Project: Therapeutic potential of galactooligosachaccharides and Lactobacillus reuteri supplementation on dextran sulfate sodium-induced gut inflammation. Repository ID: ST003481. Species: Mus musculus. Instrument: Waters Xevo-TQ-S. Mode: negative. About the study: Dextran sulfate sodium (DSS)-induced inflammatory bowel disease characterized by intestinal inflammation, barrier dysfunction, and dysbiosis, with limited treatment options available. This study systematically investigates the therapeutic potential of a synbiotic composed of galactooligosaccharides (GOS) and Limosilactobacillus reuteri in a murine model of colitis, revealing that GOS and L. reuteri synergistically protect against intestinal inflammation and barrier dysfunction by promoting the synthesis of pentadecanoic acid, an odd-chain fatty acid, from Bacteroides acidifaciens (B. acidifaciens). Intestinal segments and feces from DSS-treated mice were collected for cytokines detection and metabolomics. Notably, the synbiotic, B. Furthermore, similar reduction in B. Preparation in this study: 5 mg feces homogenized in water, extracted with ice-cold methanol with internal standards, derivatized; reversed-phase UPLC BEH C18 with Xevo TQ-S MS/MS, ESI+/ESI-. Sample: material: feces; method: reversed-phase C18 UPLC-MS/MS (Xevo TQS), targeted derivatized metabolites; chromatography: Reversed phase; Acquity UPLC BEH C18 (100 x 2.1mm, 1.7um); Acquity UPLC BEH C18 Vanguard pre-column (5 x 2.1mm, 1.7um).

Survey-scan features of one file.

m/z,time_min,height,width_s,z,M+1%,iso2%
530.100,10.72,2.9e5,1,-,-,-
306.120,10.74,1.3e4,2,-,-,-
530.100,10.77,3.2e5,1,-,-,-
526.100,10.78,2.1e5,3,-,-,-
530.100,10.82,2.9e5,2,-,-,-
530.100,10.88,3.5e5,2,-,-,-
318.130,10.90,1.9e4,2,-,-,-
306.120,10.92,2.4e4,2,-,-,-
530.100,10.95,1.4e7,2,-,-,-
526.100,10.96,2.0e5,2,-,-,-
308.120,10.99,1.0e6,2,-,-,-
306.120,10.99,9.8e5,2,-,-,-
530.100,11.02,3.4e5,1,-,-,-
318.130,11.03,6.7e3,2,-,-,-
526.100,11.05,1.7e6,2,-,-,-
530.100,11.06,4.1e5,1,-,-,-
318.130,11.08,4.4e3,1,-,-,-
530.100,11.10,2.9e5,1,-,-,-
530.100,11.13,9.0e5,3,-,-,-
306.120,11.13,5.4e3,3,-,-,-
526.100,11.13,2.3e7,2,-,-,-
318.130,11.15,8.7e3,2,-,-,-
530.100,11.16,2.8e5,2,-,-,-
530.100,11.27,3.0e5,5,-,-,-
